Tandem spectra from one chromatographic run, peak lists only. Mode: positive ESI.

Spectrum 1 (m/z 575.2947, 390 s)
peakList = [(124.084, 28), (142.940, 27), (149.060, 47), (155.064, 27), (163.077, 100), (164.071, 30), (193.080, 49), (221.078, 49), (239.086, 32), (277.177, 28), (277.236, 30), (285.238, 30), (300.221, 28), (307.185, 35), (309.286, 31), (337.102, 49), (339.120, 28), (341.098, 42), (349.240, 30), (407.227, 32), (428.295, 30), (455.335, 36), (456.334, 81), (471.327, 38), (496.331, 32), (542.342, 32), (572.326, 34), (573.391, 42)]

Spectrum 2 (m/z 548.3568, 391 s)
peakList = [(97.100, 9), (101.098, 10), (122.103, 10), (125.100, 9), (135.078, 10), (177.113, 9), (205.120, 8), (208.120, 9), (221.138, 16), (233.153, 9), (254.129, 11), (257.245, 12), (259.091, 9), (307.188, 8), (315.170, 8), (368.667, 9), (403.229, 9), (451.361, 100), (452.364, 22), (468.387, 80), (469.392, 22), (526.998, 12), (527.987, 9), (529.373, 24), (530.377, 10), (538.515, 12), (546.352, 13), (546.396, 8)]

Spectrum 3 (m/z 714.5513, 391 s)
peakList = [(101.094, 28), (107.081, 31), (137.096, 31), (157.120, 43), (175.125, 28), (214.152, 35), (215.162, 100), (216.164, 39), (227.121, 53), (233.176, 85), (234.183, 55), (235.915, 30), (243.229, 30), (265.143, 28), (273.204, 64), (283.257, 58), (331.261, 28), (349.203, 49), (371.254, 30), (449.018, 35), (628.361, 35), (631.934, 34), (677.455, 45), (697.507, 95), (698.520, 38), (711.462, 34), (712.496, 57), (712.986, 64)]

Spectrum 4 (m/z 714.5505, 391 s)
peakList = [(89.060, 9), (117.087, 13), (155.096, 9), (157.122, 100), (158.127, 10), (159.132, 9), (173.119, 10), (214.158, 9), (215.162, 72), (216.168, 20), (231.196, 10), (233.173, 17), (255.226, 9), (265.156, 11), (273.202, 19), (279.136, 9), (316.219, 9), (331.249, 29), (333.252, 11), (342.194, 9), (371.155, 9), (389.294, 20), (425.305, 15), (447.336, 10), (677.457, 10), (697.510, 52), (698.509, 12), (699.513, 14)]

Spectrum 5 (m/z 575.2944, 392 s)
peakList = [(109.067, 60), (115.112, 47), (142.939, 62), (146.965, 38), (147.117, 35), (149.059, 40), (163.075, 100), (193.079, 38), (195.078, 44), (221.117, 36), (227.241, 35), (253.101, 38), (265.094, 40), (284.268, 47), (287.165, 38), (307.192, 38), (318.185, 38), (329.945, 36), (331.225, 60), (337.094, 49), (351.216, 36), (381.127, 44), (455.323, 56), (496.414, 71), (521.334, 38), (555.749, 42), (566.392, 38), (573.263, 38)]

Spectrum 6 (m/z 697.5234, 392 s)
peakList = [(103.051, 5), (115.077, 9), (117.091, 18), (157.123, 100), (158.127, 15), (159.138, 12), (175.129, 9), (175.160, 5), (177.112, 10), (184.082, 6), (215.162, 47), (231.140, 5), (233.172, 6), (251.178, 11), (270.946, 6), (273.208, 13), (280.170, 6), (291.215, 9), (309.216, 5), (331.250, 9), (350.269, 6), (355.271, 6), (425.227, 5), (470.683, 6), (521.770, 7), (670.875, 6), (694.470, 7), (695.435, 8)]

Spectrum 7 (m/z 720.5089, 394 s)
peakList = [(133.081, 6), (157.123, 7), (178.114, 5), (255.157, 6), (283.260, 11), (355.275, 6), (389.252, 5), (411.265, 6), (449.051, 5), (514.511, 5), (677.443, 100), (678.447, 24), (679.450, 7), (699.512, 5), (716.544, 10), (717.545, 25)]

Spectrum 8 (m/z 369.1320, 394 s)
peakList = [(129.069, 11), (145.096, 13), (147.115, 11), (151.081, 11), (152.063, 18), (153.075, 12), (168.050, 11), (169.090, 12), (171.042, 11), (205.048, 11), (205.863, 11), (213.164, 11), (215.177, 14), (226.074, 13), (228.089, 12), (228.129, 11), (233.030, 21), (255.205, 11), (268.265, 14), (284.148, 12), (324.325, 37), (327.076, 100), (328.082, 14), (339.145, 11), (345.204, 12), (353.301, 12), (367.139, 13), (367.334, 37)]

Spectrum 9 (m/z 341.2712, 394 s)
peakList = [(105.033, 23), (163.074, 100), (223.148, 24), (240.231, 36), (295.236, 18), (305.231, 13), (326.361, 20), (338.782, 21), (339.154, 18)]

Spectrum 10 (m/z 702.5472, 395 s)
peakList = [(102.076, 33), (107.966, 29), (117.093, 95), (133.086, 38), (142.944, 29), (157.123, 82), (158.127, 84), (169.116, 29), (175.139, 29), (181.133, 31), (199.128, 33), (203.058, 34), (216.168, 45), (265.162, 44), (283.262, 44), (295.158, 29), (332.253, 30), (337.185, 29), (340.215, 33), (441.262, 36), (496.303, 31), (587.417, 50), (605.418, 100), (606.433, 78), (607.428, 56), (685.516, 74), (686.511, 55), (700.526, 36)]

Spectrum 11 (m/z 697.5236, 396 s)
peakList = [(99.079, 7), (115.076, 5), (117.090, 4), (133.084, 5), (157.122, 100), (158.124, 13), (159.136, 5), (175.133, 16), (215.164, 50), (216.166, 5), (233.174, 7), (273.205, 14), (331.249, 7), (600.469, 6), (601.461, 4), (694.488, 6)]

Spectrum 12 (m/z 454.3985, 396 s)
peakList = [(109.068, 66), (109.107, 66), (133.089, 63), (159.104, 63), (176.095, 69), (177.086, 60), (192.093, 54), (201.144, 54), (204.002, 54), (207.108, 49), (207.175, 69), (241.162, 57), (257.252, 100), (279.196, 57), (315.178, 54), (326.153, 60), (329.692, 54), (387.179, 63), (395.316, 94), (413.267, 40), (414.295, 69), (419.324, 54), (432.106, 66), (437.358, 57), (439.310, 74)]

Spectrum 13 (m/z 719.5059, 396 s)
peakList = [(155.098, 9), (157.123, 31), (215.165, 14), (216.163, 18), (221.146, 11), (234.180, 13), (255.231, 9), (265.010, 9), (267.115, 9), (275.214, 10), (337.083, 9), (355.206, 9), (372.241, 12), (373.908, 9), (377.237, 10), (459.203, 10), (505.329, 9), (531.356, 9), (564.386, 9), (677.443, 100), (678.451, 65), (679.454, 19), (681.494, 9), (698.514, 12), (699.515, 16), (715.538, 38), (716.536, 54), (717.554, 30)]

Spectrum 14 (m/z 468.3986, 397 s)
peakList = [(133.086, 20), (169.196, 6), (177.112, 10), (221.136, 10), (257.247, 18), (258.248, 5), (283.174, 22), (363.306, 4), (451.362, 100), (452.366, 29), (453.366, 6), (466.388, 9)]

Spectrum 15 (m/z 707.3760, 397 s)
peakList = [(102.068, 30), (125.096, 32), (133.084, 46), (142.942, 33), (158.932, 30), (177.112, 30), (195.055, 30), (213.118, 29), (243.152, 36), (257.150, 30), (287.152, 33), (310.129, 32), (365.139, 88), (383.082, 30), (390.975, 32), (539.335, 30), (575.890, 33), (587.416, 77), (588.415, 100), (595.433, 30), (603.367, 30), (603.401, 41), (606.428, 59), (607.428, 38), (627.462, 52), (681.738, 30), (703.536, 35), (704.534, 45)]

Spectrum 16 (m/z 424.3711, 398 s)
peakList = [(133.086, 18), (177.112, 6), (213.221, 4), (239.147, 23), (257.248, 12), (301.268, 7), (407.335, 100), (408.340, 21), (409.343, 8), (424.366, 4)]

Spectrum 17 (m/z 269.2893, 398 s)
peakList = [(97.101, 100), (98.106, 48), (99.958, 43), (111.116, 55), (112.118, 50), (134.979, 59), (158.152, 39), (181.095, 50), (191.176, 50), (214.213, 73), (228.234, 34), (233.223, 52), (247.230, 43), (267.159, 80)]

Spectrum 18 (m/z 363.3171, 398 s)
peakList = [(107.071, 8), (118.966, 8), (126.966, 8), (127.143, 7), (133.085, 46), (134.091, 7), (151.092, 11), (161.133, 8), (164.080, 8), (167.180, 8), (169.199, 13), (177.113, 32), (178.118, 8), (195.066, 6), (195.122, 100), (196.124, 10), (213.215, 5), (215.186, 7), (223.142, 7), (241.213, 7), (251.134, 8), (257.242, 12), (258.249, 7), (259.255, 7), (266.183, 6), (301.270, 7), (316.853, 6), (361.212, 7)]

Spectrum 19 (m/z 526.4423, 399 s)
peakList = [(95.964, 9), (101.096, 9), (109.063, 9), (115.112, 10), (133.084, 13), (134.096, 11), (175.974, 10), (177.113, 14), (183.214, 16), (185.085, 8), (221.138, 13), (235.191, 10), (245.154, 10), (245.912, 10), (246.146, 10), (247.170, 9), (255.159, 10), (265.159, 9), (277.180, 9), (283.176, 9), (311.291, 8), (327.200, 34), (411.797, 9), (471.240, 9), (509.402, 100), (511.407, 10), (514.845, 9), (524.276, 10)]

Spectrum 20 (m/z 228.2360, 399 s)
peakList = [(105.030, 4), (118.964, 4), (123.078, 6), (127.029, 4), (130.971, 5), (135.946, 5), (143.084, 5), (145.923, 5), (149.060, 6), (163.936, 11), (181.949, 4), (182.949, 4), (186.956, 4), (197.104, 5), (204.968, 4), (207.000, 5), (210.142, 5), (228.232, 100)]

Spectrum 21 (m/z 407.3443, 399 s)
peakList = [(102.068, 9), (113.129, 8), (117.094, 15), (127.145, 10), (128.152, 7), (131.028, 7), (131.115, 9), (133.085, 99), (134.088, 11), (151.095, 31), (166.089, 7), (169.195, 26), (177.114, 38), (195.122, 24), (213.221, 16), (223.142, 9), (224.144, 7), (239.147, 100), (240.151, 36), (245.224, 8), (257.245, 34), (265.253, 9), (276.264, 8), (296.683, 8), (299.188, 8), (311.255, 28), (363.307, 16), (391.202, 13)]

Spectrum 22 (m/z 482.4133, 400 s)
peakList = [(117.092, 9), (127.989, 7), (133.082, 8), (173.138, 9), (174.896, 9), (175.132, 16), (176.145, 9), (177.113, 24), (177.136, 8), (178.112, 8), (178.998, 7), (195.125, 16), (199.128, 11), (221.130, 9), (233.176, 16), (277.114, 9), (283.175, 49), (284.178, 16), (314.320, 10), (315.292, 8), (343.258, 8), (367.279, 7), (395.224, 8), (404.227, 8), (407.303, 14), (455.075, 8), (465.376, 100), (466.384, 45)]

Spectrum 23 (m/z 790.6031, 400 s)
peakList = [(107.081, 36), (127.147, 34), (133.089, 34), (134.086, 39), (189.145, 49), (193.047, 49), (199.125, 44), (221.137, 41), (229.142, 36), (247.198, 42), (283.170, 41), (283.259, 36), (304.109, 37), (374.177, 49), (385.280, 42), (397.228, 34), (399.203, 39), (465.191, 34), (513.110, 34), (513.303, 39), (628.241, 36), (693.469, 61), (694.482, 53), (696.487, 34), (717.366, 34), (748.404, 44), (773.560, 100), (774.568, 98)]

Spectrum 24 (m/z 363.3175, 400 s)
peakList = [(111.116, 6), (113.131, 4), (133.085, 73), (135.110, 5), (151.094, 13), (169.197, 10), (170.198, 5), (177.110, 21), (178.114, 5), (195.053, 8), (195.122, 100), (196.124, 9), (197.124, 5), (213.218, 9), (257.244, 7), (297.238, 4)]

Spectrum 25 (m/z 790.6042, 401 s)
peakList = [(109.098, 27), (117.091, 27), (133.086, 41), (137.096, 27), (177.112, 73), (189.148, 41), (193.155, 26), (201.102, 27), (221.137, 32), (272.267, 27), (273.168, 40), (285.282, 27), (309.241, 27), (315.283, 46), (380.891, 37), (392.786, 28), (394.264, 37), (397.282, 27), (463.028, 28), (476.337, 29), (531.245, 30), (589.838, 30), (591.362, 29), (601.310, 40), (701.312, 27), (719.402, 30), (773.564, 100), (774.555, 33)]

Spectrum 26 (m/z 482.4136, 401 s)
peakList = [(99.042, 5), (116.083, 7), (117.095, 7), (125.098, 8), (133.085, 8), (151.074, 6), (177.109, 6), (177.146, 5), (183.212, 11), (193.128, 6), (195.128, 6), (204.153, 6), (232.164, 8), (240.151, 10), (253.211, 8), (263.191, 5), (271.257, 8), (275.254, 6), (283.178, 43), (284.173, 9), (285.278, 5), (315.285, 8), (377.326, 10), (393.748, 6), (451.769, 7), (465.377, 100), (466.378, 10), (467.384, 17)]

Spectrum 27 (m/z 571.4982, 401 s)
peakList = [(109.109, 12), (113.136, 11), (117.092, 10), (127.147, 9), (129.128, 9), (130.958, 9), (133.086, 28), (157.070, 9), (177.112, 17), (183.208, 8), (259.088, 8), (271.262, 10), (297.240, 100), (298.241, 36), (301.110, 10), (345.797, 8), (371.227, 23), (372.240, 13), (373.228, 8), (425.194, 9), (426.671, 11), (437.183, 8), (504.285, 8), (528.490, 10), (553.428, 75), (554.432, 24), (554.498, 8), (555.441, 10)]

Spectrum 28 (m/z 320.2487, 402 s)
peakList = [(99.006, 5), (117.921, 7), (121.038, 5), (127.076, 11), (145.086, 100), (146.089, 24), (147.093, 6), (151.097, 6), (173.019, 5), (173.080, 5), (191.088, 5), (201.148, 60), (201.178, 5), (202.147, 21), (219.161, 10), (247.153, 6), (287.233, 5), (289.867, 5), (303.216, 12), (318.209, 5)]

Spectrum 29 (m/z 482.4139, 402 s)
peakList = [(97.065, 7), (117.111, 7), (118.096, 9), (133.087, 15), (157.098, 7), (162.991, 8), (166.129, 11), (175.132, 12), (177.113, 18), (178.119, 9), (181.191, 8), (184.210, 13), (221.141, 7), (271.263, 8), (282.217, 9), (283.173, 39), (284.177, 23), (285.189, 7), (285.277, 9), (291.216, 7), (313.274, 7), (315.285, 9), (362.225, 7), (384.247, 7), (422.170, 7), (465.376, 100), (466.376, 27), (482.408, 33)]

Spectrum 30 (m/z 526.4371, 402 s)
peakList = [(115.111, 14), (125.093, 8), (133.085, 19), (173.152, 11), (177.110, 14), (178.119, 7), (201.162, 10), (203.157, 7), (225.109, 9), (232.197, 8), (271.260, 14), (284.178, 7), (309.281, 8), (317.281, 10), (327.199, 32), (328.202, 12), (328.239, 7), (330.219, 9), (385.065, 8), (409.303, 9), (451.321, 10), (469.332, 11), (472.782, 8), (509.403, 100), (510.417, 21), (511.350, 8), (511.410, 13), (524.462, 8)]

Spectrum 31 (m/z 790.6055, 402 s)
peakList = [(101.058, 41), (133.086, 100), (175.023, 43), (177.095, 78), (177.117, 51), (204.886, 55), (213.132, 45), (221.135, 49), (270.103, 41), (283.265, 82), (292.945, 41), (313.266, 41), (315.285, 41), (364.275, 43), (374.184, 47), (377.192, 55), (393.211, 41), (401.216, 41), (410.149, 45), (435.256, 47), (439.260, 49), (464.552, 51), (468.946, 41), (495.214, 41), (543.073, 41), (577.301, 69), (601.332, 67), (774.570, 67)]

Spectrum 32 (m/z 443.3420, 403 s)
peakList = [(107.083, 26), (112.087, 26), (113.095, 24), (118.973, 24), (141.114, 100), (149.135, 33), (165.168, 24), (173.003, 24), (185.131, 39), (247.208, 26), (265.261, 30), (299.250, 24), (308.123, 30), (347.155, 25), (362.145, 25), (387.242, 25), (390.189, 33), (399.358, 24), (423.357, 21), (428.377, 26), (440.344, 26), (441.320, 34), (441.377, 26)]

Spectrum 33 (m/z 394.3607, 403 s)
peakList = [(117.089, 7), (127.145, 7), (128.959, 7), (133.089, 9), (167.037, 8), (177.110, 6), (183.207, 8), (195.123, 100), (196.126, 19), (197.127, 13), (219.136, 7), (233.171, 7), (237.125, 8), (250.888, 9), (291.117, 8), (304.213, 8), (311.156, 9), (323.877, 10), (371.139, 7), (373.274, 17), (375.298, 5), (377.325, 67), (378.325, 31), (379.313, 8), (391.286, 8)]

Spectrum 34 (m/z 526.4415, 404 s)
peakList = [(111.085, 8), (115.078, 7), (121.103, 7), (133.086, 27), (134.091, 6), (144.111, 8), (149.002, 7), (173.151, 7), (177.110, 16), (183.208, 8), (221.134, 14), (243.142, 8), (267.167, 8), (271.270, 11), (274.792, 8), (307.296, 7), (310.167, 13), (311.286, 10), (315.285, 13), (327.200, 74), (328.205, 19), (340.185, 7), (429.250, 7), (485.248, 7), (509.402, 100), (510.408, 34), (511.411, 13), (516.498, 7)]

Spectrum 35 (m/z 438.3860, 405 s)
peakList = [(111.116, 5), (117.092, 5), (128.972, 5), (133.084, 25), (146.070, 5), (148.023, 5), (151.096, 6), (177.111, 24), (195.121, 9), (210.070, 5), (233.138, 5), (239.148, 100), (240.147, 14), (243.157, 5), (265.159, 6), (310.115, 5), (319.274, 5), (322.151, 5), (344.002, 5), (355.286, 7), (356.283, 8), (369.183, 5), (371.244, 8), (421.350, 75), (422.352, 32), (423.364, 7), (435.368, 5), (436.284, 6)]

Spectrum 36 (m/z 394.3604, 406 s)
peakList = [(107.071, 7), (110.110, 6), (125.131, 7), (133.084, 34), (141.162, 8), (142.070, 5), (145.122, 6), (149.024, 11), (163.094, 5), (177.119, 7), (194.953, 6), (195.122, 100), (196.128, 15), (197.133, 9), (201.043, 6), (221.032, 6), (252.165, 6), (266.160, 6), (306.128, 6), (329.317, 6), (339.236, 6), (347.318, 7), (351.764, 6), (359.698, 6), (377.327, 88), (378.328, 24), (379.335, 10), (392.301, 6)]

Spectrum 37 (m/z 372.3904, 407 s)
peakList = [(95.085, 8), (105.070, 6), (115.116, 6), (123.114, 7), (133.100, 9), (137.132, 6), (140.153, 7), (144.097, 6), (163.082, 7), (215.090, 7), (229.130, 7), (268.265, 7), (294.178, 9), (310.362, 9), (311.342, 5), (324.362, 11), (329.205, 6), (336.362, 13), (337.340, 7), (337.371, 11), (354.372, 100), (355.376, 30), (356.385, 4), (370.295, 5), (370.334, 14), (370.385, 13)]

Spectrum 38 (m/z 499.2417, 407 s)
peakList = [(105.033, 19), (177.090, 100), (178.093, 8), (377.193, 13), (456.210, 8)]

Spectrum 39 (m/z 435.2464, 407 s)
peakList = [(127.150, 6), (133.086, 18), (151.100, 7), (157.013, 6), (177.115, 14), (183.208, 6), (227.232, 9), (239.149, 74), (240.160, 6), (271.267, 6), (294.127, 7), (315.286, 8), (328.214, 7), (334.296, 6), (335.322, 7), (355.283, 79), (356.241, 6), (356.283, 28), (357.285, 6), (370.678, 6), (385.717, 8), (388.169, 7), (389.267, 6), (414.282, 6), (415.060, 7), (415.183, 5), (421.350, 100), (433.293, 7)]

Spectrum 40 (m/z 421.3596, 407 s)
peakList = [(95.048, 10), (111.007, 31), (112.008, 10), (113.134, 10), (119.084, 9), (129.021, 62), (130.024, 13), (133.087, 13), (139.001, 42), (157.012, 40), (175.020, 10), (177.109, 16), (185.079, 32), (195.126, 11), (213.076, 56), (217.034, 57), (239.149, 46), (259.153, 100), (260.157, 20), (261.144, 9), (271.146, 11), (273.096, 35), (274.099, 15), (329.159, 42), (330.161, 10), (361.223, 34), (362.226, 11), (403.237, 11)]

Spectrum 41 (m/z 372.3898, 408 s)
peakList = [(268.262, 5), (324.357, 4), (336.359, 13), (337.364, 5), (354.372, 100), (355.376, 25), (370.380, 4)]

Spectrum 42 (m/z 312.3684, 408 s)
peakList = [(121.099, 59), (125.131, 59), (149.062, 100), (173.139, 59), (181.090, 59), (247.245, 74), (259.205, 56), (279.226, 76), (280.160, 56), (295.889, 62), (296.176, 76), (297.247, 85)]

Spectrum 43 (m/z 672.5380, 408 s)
peakList = [(105.073, 29), (133.083, 51), (144.106, 28), (173.152, 100), (177.111, 58), (207.124, 32), (213.124, 33), (221.140, 30), (231.194, 100), (252.159, 30), (253.120, 34), (254.142, 29), (267.150, 30), (283.264, 66), (289.243, 35), (309.171, 32), (311.293, 33), (319.154, 30), (336.952, 38), (367.267, 29), (393.235, 29), (406.766, 33), (485.323, 28), (517.334, 30), (570.958, 29), (623.442, 28), (655.496, 80), (656.496, 33)]

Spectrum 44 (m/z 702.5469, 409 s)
peakList = [(111.076, 32), (117.089, 25), (131.071, 33), (133.087, 100), (177.112, 79), (193.075, 30), (199.130, 33), (212.132, 33), (221.140, 71), (267.162, 30), (277.084, 25), (289.231, 25), (297.279, 26), (305.153, 29), (315.285, 42), (330.209, 31), (333.062, 27), (335.046, 30), (353.219, 27), (359.325, 29), (378.234, 26), (385.187, 27), (385.229, 25), (391.168, 26), (479.545, 26), (503.306, 32), (685.509, 76), (686.508, 43)]

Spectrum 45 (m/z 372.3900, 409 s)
peakList = [(125.129, 4), (133.087, 4), (263.085, 4), (310.344, 4), (325.372, 6), (336.364, 10), (337.365, 6), (354.371, 100), (355.375, 22), (370.392, 12)]

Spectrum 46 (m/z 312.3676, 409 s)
peakList = [(95.081, 45), (149.061, 100), (162.096, 40), (200.040, 34), (251.238, 34), (255.211, 34), (297.246, 36)]

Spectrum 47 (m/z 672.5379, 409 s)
peakList = [(97.071, 11), (98.079, 11), (102.066, 11), (115.113, 22), (133.087, 23), (141.094, 11), (146.096, 11), (173.152, 42), (174.157, 17), (175.133, 13), (177.113, 12), (189.150, 10), (190.120, 12), (205.108, 14), (223.151, 11), (231.195, 100), (233.176, 17), (243.152, 10), (270.855, 11), (289.237, 22), (292.204, 11), (318.195, 11), (347.277, 29), (477.028, 12), (549.291, 11), (655.498, 52), (656.499, 13), (668.724, 11)]

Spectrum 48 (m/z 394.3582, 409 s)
peakList = [(101.950, 8), (105.036, 7), (113.131, 9), (115.006, 7), (117.089, 8), (133.083, 33), (151.099, 7), (157.122, 12), (175.132, 6), (177.115, 7), (183.214, 11), (195.122, 100), (196.123, 26), (227.235, 8), (271.149, 7), (288.211, 7), (353.173, 12), (360.287, 7), (371.176, 7), (376.685, 10), (377.187, 9), (377.268, 8), (377.325, 97), (378.329, 16), (379.336, 8)]

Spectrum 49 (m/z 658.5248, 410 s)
peakList = [(99.077, 14), (102.067, 15), (115.112, 36), (128.062, 17), (133.086, 38), (168.107, 15), (173.154, 69), (177.109, 20), (188.102, 15), (210.109, 16), (221.140, 37), (231.195, 19), (233.065, 16), (253.294, 16), (271.263, 27), (280.773, 17), (309.192, 21), (315.298, 21), (336.368, 15), (343.851, 18), (347.274, 15), (353.172, 17), (421.366, 15), (459.279, 49), (641.480, 100), (641.545, 15), (642.485, 44), (643.487, 17)]

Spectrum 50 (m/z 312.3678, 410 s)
peakList = [(105.032, 100), (111.078, 67), (137.095, 44), (137.126, 64), (141.127, 49), (149.058, 56), (151.147, 67), (193.163, 51), (197.132, 49), (215.178, 44), (245.096, 54), (251.232, 54), (271.267, 51), (295.120, 49), (297.331, 49), (310.210, 62)]

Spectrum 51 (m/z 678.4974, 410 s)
peakList = [(124.080, 48), (133.087, 100), (144.075, 32), (146.095, 26), (168.106, 49), (177.109, 39), (180.099, 32), (221.137, 26), (235.811, 26), (265.165, 26), (270.838, 34), (274.225, 27), (276.148, 27), (277.826, 26), (283.264, 40), (292.850, 28), (305.862, 28), (315.873, 28), (365.138, 61), (366.144, 39), (403.241, 27), (467.944, 29), (477.770, 31), (481.275, 33), (505.345, 28), (614.021, 33), (617.410, 32), (674.540, 30)]

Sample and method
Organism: Homo sapiens
Mass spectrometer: maXis
Preparation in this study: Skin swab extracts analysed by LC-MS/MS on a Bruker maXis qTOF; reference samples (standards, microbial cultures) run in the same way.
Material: skin swab
Project: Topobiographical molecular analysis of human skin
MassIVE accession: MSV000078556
